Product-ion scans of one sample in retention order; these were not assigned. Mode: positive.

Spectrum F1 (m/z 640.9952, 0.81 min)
602.014	100
172.888	58
453.770	58
327.311	53
641.000	51
356.940	47
529.084	45
395.149	44
366.880	40
604.025	40
625.246	40
436.753	38
383.854	35
275.092	33
265.988	31
418.913	31

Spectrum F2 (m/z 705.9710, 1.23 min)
644.013	100
645.011	31
705.972	24
554.847	11
337.955	10
638.880	8
690.256	8
438.433	8
533.810	8
656.852	8
422.807	7
646.018	7
674.962	7
506.754	7
516.787	7
415.857	7
431.045	7
539.706	7
622.690	7
636.851	7
288.990	6
495.931	6

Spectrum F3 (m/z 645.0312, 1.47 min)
522.749	100
336.072	93
564.767	72
602.040	67
643.165	67
113.129	63
594.741	60
527.059	49
607.292	49
454.983	42
550.208	40

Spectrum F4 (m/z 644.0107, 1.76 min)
644.012	100
641.000	11
477.191	7
499.986	6
602.022	5
267.892	5
364.893	4
346.887	3
271.932	3
243.942	3
506.416	3
568.402	3
394.848	3
537.204	3
563.908	3
614.769	3
537.738	3
642.012	3
287.944	3
507.209	3
542.232	3
561.494	3

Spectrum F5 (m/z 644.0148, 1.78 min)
644.013	100
641.000	10
188.011	9
335.028	8
569.322	7
511.728	7
182.965	6
486.836	6
542.015	6
309.959	6
466.973	6
613.475	6
600.443	5
98.997	5
582.019	5
560.750	5
622.050	5
229.926	4
358.233	4
477.908	4
372.127	4
615.773	4

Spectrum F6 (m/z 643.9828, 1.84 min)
641.007	100
254.826	92
464.448	81
555.396	78
369.859	75
486.997	75
168.965	72
602.058	69
498.001	67
520.021	67
290.921	61
493.028	58
228.914	56
476.920	56
582.032	56
641.245	56
627.247	50
551.750	47
576.110	44

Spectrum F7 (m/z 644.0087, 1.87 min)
644.011	100
540.043	11
300.919	10
327.997	8
292.951	8
591.196	7
193.066	7
269.920	7
514.451	7
517.991	6
606.116	6
372.958	6
584.190	6
357.926	6
567.283	6
443.166	5
602.032	5
534.932	4
539.003	4
624.007	4

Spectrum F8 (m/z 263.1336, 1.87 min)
261.129	100
263.137	18
260.177	8
211.998	6
165.100	5
204.889	5
243.984	5
221.049	5
217.100	5
194.999	5

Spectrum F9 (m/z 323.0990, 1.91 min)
277.096	100
295.111	30
251.078	24
207.056	20
278.102	18
323.103	18
189.036	15
318.132	12
95.085	11
163.033	10
181.039	10
208.055	10
278.080	10
232.864	9
234.072	9
275.073	9
321.226	9
229.874	8
233.118	8
271.129	8
239.029	8
303.138	7

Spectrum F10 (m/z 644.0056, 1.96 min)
644.013	100
440.250	13
602.016	11
331.953	9
641.024	9
307.998	9
226.931	8
459.986	7
599.964	7
500.700	7
605.723	7
393.980	7
485.271	6
358.953	6
522.216	6
590.959	5
634.318	5
533.838	5
453.988	5
603.032	5
486.305	4

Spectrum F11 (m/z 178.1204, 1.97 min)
178.123	100
119.049	31
140.998	11
146.042	9
151.017	7
117.069	6
150.014	6
124.997	6

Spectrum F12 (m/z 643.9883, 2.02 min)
602.036	100
168.204	58
641.002	53
255.036	51
435.177	47
312.017	43
615.861	41
193.044	39
584.599	38
605.273	38
579.107	36
581.433	36
559.366	35
638.229	35
529.132	34
637.957	34
237.153	32
450.106	32
540.932	32
542.015	32
547.435	32
307.945	31

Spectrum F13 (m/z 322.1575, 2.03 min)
303.141	100
322.162	26
242.215	7
304.140	7
219.974	5
305.156	4
89.057	4
132.928	4
241.076	4
300.913	4
150.090	3
135.002	3
306.142	3
303.096	2
320.241	2
165.063	2

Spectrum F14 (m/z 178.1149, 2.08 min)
119.048	100
134.015	46
131.060	36
135.945	30
134.986	29
136.930	27
118.921	26
120.051	22
136.111	21

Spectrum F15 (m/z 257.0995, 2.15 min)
257.099	100
239.147	22
89.060	15
146.042	9
199.986	9
255.130	8
131.094	7
189.029	7
202.995	7
221.953	7
117.092	6
122.058	6
133.081	6
234.953	6
190.021	6
239.044	5
140.004	5
131.025	4

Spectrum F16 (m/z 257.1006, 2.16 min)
257.100	100
239.143	13
101.110	9
233.045	9
139.051	8
215.001	7
201.891	7
240.093	7
179.139	6
255.131	6
103.076	6
169.944	5
192.948	5
238.067	5
81.069	5

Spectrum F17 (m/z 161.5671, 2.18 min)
148.058	100
145.016	61
126.046	54
149.059	39
113.012	28
84.959	24
155.021	22
117.044	18
118.021	16
122.040	16
102.972	16
80.944	12
116.996	11

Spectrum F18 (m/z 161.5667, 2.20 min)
139.052	100
148.058	51
135.051	44
126.048	23
145.018	21
84.959	15
150.048	13
151.025	13
157.013	12
100.990	11
119.004	10
102.053	9
138.000	8
97.966	7

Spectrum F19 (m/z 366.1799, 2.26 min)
347.169	100
366.184	29
348.174	27
331.982	15
333.094	12
341.229	12
105.022	12
300.861	11
266.911	11
311.070	11
234.971	10
330.154	10
361.994	10
339.223	10
202.012	9
316.021	9
316.856	8
345.870	7
324.196	6

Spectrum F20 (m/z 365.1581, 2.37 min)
363.162	100
365.159	17
305.156	7
306.160	2

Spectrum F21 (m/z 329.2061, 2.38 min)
89.060	100
133.085	94
327.201	84
177.113	38
134.090	11
221.136	10
90.064	9
283.172	9
329.205	6
239.149	5
178.111	4
284.180	3
107.069	2
307.829	2

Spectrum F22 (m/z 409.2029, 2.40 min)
409.205	100
391.195	35
407.187	14
204.051	6
190.983	6
303.306	6
225.067	5
257.105	5
208.870	5
368.443	5
316.908	5
365.130	5
227.128	5
354.951	4
277.099	4
392.207	4
207.056	4
339.300	4
377.659	4
340.230	4
365.166	3
233.074	3

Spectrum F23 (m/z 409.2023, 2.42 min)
409.205	100
407.191	24
391.190	8
341.960	8
386.028	6
179.019	5
161.002	5
146.073	4
168.947	4
196.079	4
269.928	4
304.806	4
407.113	4
190.035	4
208.901	4
245.100	4
392.197	4
200.074	3
298.836	3
348.162	3

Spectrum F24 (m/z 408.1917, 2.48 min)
408.191	100
81.072	12
280.172	7
292.921	6
349.227	6
355.185	6
235.044	6
339.218	6
363.162	6
120.081	6
189.095	6
349.184	6
214.062	5
222.089	5
337.215	5
217.928	5
182.911	5
388.148	5
406.198	5
385.989	5
98.994	4
275.106	4

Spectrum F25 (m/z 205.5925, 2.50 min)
183.077	100
161.066	93
163.028	19
126.044	18
139.049	16
189.042	13
145.015	12
148.053	11
182.006	9
84.963	9
93.056	8
135.117	8
162.070	7
144.998	6
135.049	6
165.031	5
133.101	5
189.995	4

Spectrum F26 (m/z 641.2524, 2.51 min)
371.227	100
133.085	25
372.233	14
89.060	14
271.029	13
177.113	10
156.013	10
371.167	5
221.138	5
272.032	3
373.221	2
283.172	2

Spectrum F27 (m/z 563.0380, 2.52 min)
293.014	100
294.015	13
295.010	10
271.037	8
156.010	7
311.026	6
345.003	5
481.267	4
273.026	2
363.002	2
290.012	2

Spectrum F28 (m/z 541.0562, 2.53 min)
271.031	100
156.011	41
272.034	13
273.028	6
158.007	4
108.046	2
157.017	2

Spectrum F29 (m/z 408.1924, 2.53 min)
408.192	100
349.182	47
350.189	11
351.193	5
349.136	3

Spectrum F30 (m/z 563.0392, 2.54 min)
293.013	100
311.024	13
295.012	12
294.014	11
271.038	8
156.008	6
481.257	6
348.008	3
345.011	2
259.132	2

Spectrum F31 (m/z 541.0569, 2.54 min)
271.031	100
156.011	54
272.036	18
273.030	9
158.006	5
92.050	4
459.280	4
269.138	3
473.279	2
139.007	2
354.060	2
155.952	2
474.995	2
539.155	2

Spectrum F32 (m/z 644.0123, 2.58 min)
644.015	100
640.994	23
641.239	21
602.026	21
509.978	15
507.013	13
334.800	12
439.984	12
564.794	12
631.301	12
193.996	11
577.875	11
409.160	11
459.483	10
128.075	10
386.150	10
478.279	10
131.071	9
625.284	9
628.397	9
337.198	8
481.269	8

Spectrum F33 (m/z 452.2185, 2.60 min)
452.215	100
406.829	12
366.078	9
177.017	9
230.917	8
409.945	8
140.073	8
349.162	8
197.020	7
193.098	7
321.083	6
361.184	6
382.991	6
394.033	6
331.198	6
407.202	6
409.177	6
125.032	5
344.049	5
408.194	5
211.844	4
241.147	4

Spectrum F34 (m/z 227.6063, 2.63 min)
205.091	100
163.026	56
183.078	49
161.064	31
207.053	29
145.016	28
174.073	22
181.039	14
139.053	14
148.055	13
225.064	13
206.091	12
190.944	12
189.043	11
126.043	10
195.054	10
193.156	9
160.060	9
178.935	7
226.090	7
181.911	7
218.048	7

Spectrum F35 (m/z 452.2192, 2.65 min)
452.218	100
393.209	47
394.211	5

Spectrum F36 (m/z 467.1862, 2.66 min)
465.197	100
467.186	70
407.182	21
384.949	10
234.878	9
306.884	8
423.037	7
373.251	6
425.976	6
206.005	6
433.051	6
417.834	5
465.323	5
153.024	5
231.077	5
296.042	5
207.057	5
236.009	5
353.153	5
454.856	5
321.113	4
440.836	4

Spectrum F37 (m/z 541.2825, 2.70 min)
541.282	100
523.266	34
539.259	19
159.017	9
454.160	8
539.624	7
277.089	7
290.899	7
261.069	6
292.899	6
170.051	6
477.980	6
481.000	6
143.047	5
215.998	5
244.998	5
393.998	5
321.059	4
341.237	4
515.950	4
451.815	4
484.264	4

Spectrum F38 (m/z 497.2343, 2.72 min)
497.236	100
495.242	73
451.214	3
407.193	2
218.047	2
393.208	2
363.165	2
438.920	2
312.001	2
105.072	2
495.580	1

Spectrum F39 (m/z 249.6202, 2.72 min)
227.104	100
207.055	63
205.091	40
163.028	37
183.080	27
233.069	26
189.043	26
145.016	23
161.063	21
225.064	16
126.046	15
139.052	14
208.055	13
148.059	12
196.085	12
218.097	10
161.013	8
209.058	8
228.111	8
100.992	7
174.073	7
244.047	7

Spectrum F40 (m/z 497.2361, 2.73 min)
497.237	100
495.242	94
275.109	3
437.237	2

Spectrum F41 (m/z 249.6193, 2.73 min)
227.102	100
207.053	63
189.043	34
161.065	33
233.069	25
205.087	25
181.037	24
228.108	22
183.075	21
163.030	21
145.018	16
139.052	13
205.034	11
117.040	10
152.060	10
208.061	9
225.058	8
206.046	6
173.983	6
147.050	6
85.063	6
175.080	6

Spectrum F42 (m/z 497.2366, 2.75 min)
495.242	100
497.238	18
437.234	10

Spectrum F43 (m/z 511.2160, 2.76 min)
509.221	100
511.209	56
451.207	14
508.500	6
473.108	5
199.126	5
275.106	4
117.069	4
509.401	4
392.978	4
493.222	4
267.101	4
451.956	4
87.039	4
451.491	4
247.047	4
335.181	4
387.432	4
303.916	3
393.206	3
393.023	3
225.061	3

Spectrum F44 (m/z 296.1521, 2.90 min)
296.152	100
294.142	19
279.089	7
173.086	6
252.076	6
272.120	6
286.155	5
142.033	5
271.848	5
275.970	4
279.008	4
204.883	4
142.979	4
278.103	3
193.032	3
182.044	3
201.118	3
221.074	3
81.067	3
274.922	3
278.041	3
251.077	2

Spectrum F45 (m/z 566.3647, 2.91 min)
564.359	100
547.333	67
133.086	35
89.060	32
548.336	16
177.112	14
221.138	6
566.364	6
549.336	3
309.190	2
87.044	2
265.167	2
134.091	2
175.096	2

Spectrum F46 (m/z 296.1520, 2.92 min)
296.154	100
294.149	32
185.033	9
211.050	8
142.037	7
227.031	7
161.000	6
253.110	6
97.067	6
225.069	6
171.021	6
293.144	6
179.115	5
214.994	5
233.077	5
123.111	5
235.073	5
270.983	5
265.002	4
133.077	4
131.032	4
219.082	4

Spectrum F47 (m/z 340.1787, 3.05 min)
340.179	100
338.166	2
144.079	2
337.671	2
89.061	1
189.040	1
133.083	1
251.047	1
199.979	1
265.126	1
303.302	1
270.183	1
316.149	1
142.038	1
173.110	1
329.696	1
107.046	1
145.020	1
113.059	1
216.094	1
338.054	1

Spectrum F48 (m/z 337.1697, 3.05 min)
337.170	100
89.059	15
133.085	14
144.077	13
166.092	11
177.110	8
315.157	8
210.119	8
251.083	8
329.185	7
188.102	6
233.069	5
196.088	5
315.657	4
189.043	4
181.042	4
232.126	3
240.112	3
207.054	3
205.091	3
221.138	3
218.098	2

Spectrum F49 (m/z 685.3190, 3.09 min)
685.325	100
682.416	59
683.391	16
682.373	13
347.723	11
380.348	11
606.105	11
515.301	11
89.057	10
492.206	10
622.839	10
625.058	10
649.228	10
456.811	9
627.281	9
676.262	9
353.218	9
460.280	9
628.093	9
541.069	8
670.325	8
562.144	8

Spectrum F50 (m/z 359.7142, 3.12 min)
89.060	100
166.091	74
133.086	65
351.200	61
188.104	45
210.117	42
177.111	40
144.079	36
337.170	16
254.145	15
232.128	14
351.707	13
251.081	12
221.138	10
283.178	9
175.100	9
207.054	8
163.027	8
277.094	8
240.110	8
145.081	7
329.192	7

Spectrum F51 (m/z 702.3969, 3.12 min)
701.393	100
702.397	32

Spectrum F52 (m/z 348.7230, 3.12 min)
89.061	100
133.086	87
177.112	40
221.137	21
155.102	20
166.094	17
107.069	11
103.038	11
188.100	11
243.152	11
80.055	10
104.046	9
340.714	9
347.182	9
153.089	8
318.197	8
199.121	8
283.178	8
134.087	7
296.179	7
341.217	6
144.075	6

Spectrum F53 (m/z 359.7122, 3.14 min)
89.060	100
188.104	49
133.086	35
173.083	28
166.087	27
351.207	27
210.114	22
307.186	19
177.111	18
195.091	17
351.716	15
103.043	15
196.084	15
277.092	15
207.049	14
354.993	13
168.105	12
276.155	12
185.081	11
283.173	11
317.050	11
203.074	10

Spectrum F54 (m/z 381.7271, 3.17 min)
89.059	100
133.086	89
144.078	80
166.091	78
210.117	67
373.214	57
177.111	52
188.102	51
373.715	26
221.138	25
232.130	18
207.056	17
254.140	17
359.181	13
251.080	13
175.098	11
359.680	11
90.064	11
337.178	11
283.175	10
218.112	10
329.188	9

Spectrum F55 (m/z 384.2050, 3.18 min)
384.205	100
89.059	9
133.086	8
373.719	6
144.078	3
382.203	2
177.112	2
166.091	2
188.103	2
373.217	2
87.043	2
210.116	2
265.081	1
382.701	1
205.036	1
358.823	1
86.035	1
162.066	1
205.010	1
381.714	1
254.107	1
174.090	1

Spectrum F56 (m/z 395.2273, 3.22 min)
89.060	100
133.086	90
177.112	64
144.076	49
188.102	44
166.090	30
221.138	24
210.119	22
155.100	17
199.127	17
232.129	16
90.064	11
124.080	11
283.175	10
178.117	10
384.238	9
111.078	9
80.054	8
134.089	7
222.139	6
243.060	5
175.100	5

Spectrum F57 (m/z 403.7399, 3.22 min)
89.060	100
133.086	72
395.226	61
177.113	54
166.092	40
210.116	21
232.130	20
144.075	19
395.731	19
188.104	19
221.139	14
124.081	12
276.155	10
277.092	9
265.165	8
251.086	8
222.878	7
381.191	7
393.750	7
391.186	7
207.061	6
298.177	6

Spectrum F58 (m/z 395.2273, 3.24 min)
89.060	100
133.084	68
144.078	44
177.112	40
166.091	31
188.104	25
199.128	18
80.056	17
232.127	15
385.246	11
221.138	11
155.102	10
210.113	10
283.174	9
124.080	8
393.198	8
131.073	7
208.137	7
102.058	7
200.124	6
210.096	6
254.120	6

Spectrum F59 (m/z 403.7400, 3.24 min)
89.061	100
232.132	78
133.085	60
395.225	53
166.092	52
210.115	37
177.110	31
188.104	28
243.151	24
221.143	19
217.104	18
382.013	16
395.732	16
144.076	16
359.185	14
373.206	13
283.174	13
381.696	12
87.045	12
233.070	12
251.081	11
151.076	10

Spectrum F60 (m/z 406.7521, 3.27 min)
89.060	100
133.086	76
177.114	34
155.099	34
124.083	22
102.067	20
80.056	18
199.126	17
221.137	17
146.094	11
134.091	9
178.112	8
87.042	7
142.092	6
164.108	5
157.085	5
107.069	4
265.164	4
90.066	4
219.119	3
180.065	3
263.143	3

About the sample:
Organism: Homo sapiens
MS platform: maXis
Study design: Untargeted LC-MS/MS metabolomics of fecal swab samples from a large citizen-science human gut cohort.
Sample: material: feces; clinical group: healthy; extract: 90% ethanol, resuspended in 50% methanol
Project: AmericanGut3K dataset
Tags: Fecal
